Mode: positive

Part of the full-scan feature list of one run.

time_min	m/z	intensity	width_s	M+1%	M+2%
17.14	747.701	1.9e1	5	-	-
17.14	482.397	1.8e1	4	-	-
17.15	658.608	5.2e1	5	-	-
17.15	589.538	5.1e1	9	-	-
17.15	544.482	2.6e1	4	-	-
17.15	331.207	1.8e1	4	-	-
17.15	763.513	1.6e1	3	-	-
17.16	546.493	4.1e1	17	-	-
17.16	559.484	2.9e1	3	-	-
17.16	495.463	1.9e1	5	-	-
17.17	265.965	2.6e1	5	-	-
17.17	146.984	3.8e1	3	-	-
17.17	406.330	3.7e1	15	-	-
17.17	355.278	2.7e1	4	-	-
17.17	129.989	2.3e1	14	-	-
17.17	514.531	1.6e1	7	-	-
17.17	465.408	1.5e1	8	-	-
17.18	645.593	5.7e1	11	-	-
17.18	661.631	4.8e1	6	-	-
17.18	441.299	4.7e1	6	-	-
17.18	494.461	3.4e1	4	-	-
17.18	747.547	2.5e1	8	-	-
17.18	511.508	2.4e1	3	-	-
17.18	466.416	2.3e1	6	-	-
17.18	102.090	2.2e1	6	-	-
17.18	497.486	1.9e1	4	-	-
17.19	581.570	5.6e1	13	-	-
17.19	565.540	5.3e1	21	-	-
17.19	368.391	5.3e1	3	-	-
17.19	548.507	5.1e1	13	-	-
17.19	313.237	3.4e1	14	-	-
17.19	445.318	3.0e1	7	-	-
17.19	724.685	2.9e1	5	-	-
17.19	689.681	2.4e1	6	-	-
17.19	408.355	2.3e1	11	-	-
17.20	588.544	5.4e1	10	-	-
17.20	649.640	5.2e1	8	-	-
17.20	700.670	3.5e1	6	-	-
17.20	366.323	1.7e1	3	-	-
17.21	637.635	5.4e1	8	-	-
17.21	574.525	5.4e1	13	-	-
17.21	524.514	5.1e1	17	-	-
17.21	583.585	3.2e1	5	-	-
17.21	217.104	2.9e1	9	-	-
17.21	147.934	1.4e1	4	-	-
17.22	540.538	5.7e1	9	-	-
17.22	560.515	4.3e1	3	-	-
17.22	716.680	4.1e1	3	-	-
17.22	537.504	3.6e1	4	-	-
17.22	569.574	3.6e1	6	-	-
17.22	532.474	3.5e1	9	-	-
17.22	452.393	3.3e1	8	-	-
17.22	158.964	1.4e1	4	-	-
17.22	170.096	1.4e1	5	-	-
17.23	419.316	5.2e1	15	-	-
17.23	615.546	5.1e1	3	-	-
17.23	656.597	4.9e1	4	-	-
17.23	487.360	4.3e1	8	-	-
17.23	507.460	2.9e1	3	-	-
17.23	545.476	2.8e1	9	-	-
17.23	695.697	2.0e1	4	-	-
17.23	631.587	5.2e1	8	-	-
17.23	443.328	4.2e1	3	-	-
17.23	527.528	2.0e1	6	-	-
17.24	686.643	4.7e1	6	-	-
17.24	600.540	4.5e1	4	-	-
17.24	547.484	3.8e1	13	-	-
17.24	694.708	3.8e1	4	-	-
17.25	628.568	4.9e1	3	-	-
17.25	561.510	4.0e1	7	-	-
17.25	611.620	3.9e1	8	-	-
17.25	399.311	3.9e1	10	-	-
17.26	671.599	4.5e1	5	-	-
17.26	560.504	4.4e1	6	-	-
17.26	146.979	3.9e1	6	-	-
17.26	556.454	3.0e1	8	-	-
17.26	691.670	2.7e1	4	-	-
17.26	619.431	2.6e1	5	-	-
17.26	770.704	2.4e1	5	-	-
17.27	401.287	3.5e1	10	-	-
17.27	558.489	3.4e1	14	-	-
17.27	572.489	3.2e1	6	-	-
17.27	265.964	2.9e1	4	-	-
17.27	112.088	2.6e1	13	-	-
17.27	541.553	2.2e1	3	-	-
17.27	725.635	2.2e1	7	-	-
17.28	702.665	5.0e1	9	-	-
17.28	599.516	4.3e1	10	-	-
17.28	699.652	2.5e1	3	-	-
17.28	509.479	1.9e1	3	-	-
17.28	457.338	1.3e1	6	-	-
17.28	707.677	4.1e1	7	-	-
17.28	625.638	3.5e1	5	-	-
17.28	508.468	3.2e1	5	-	-
17.28	685.632	2.5e1	3	-	-
17.28	158.964	2.0e1	8	-	-
17.28	438.384	1.9e1	9	-	-
17.28	795.536	1.9e1	4	-	-
17.28	528.550	1.8e1	7	-	-
17.28	750.754	1.8e1	4	-	-
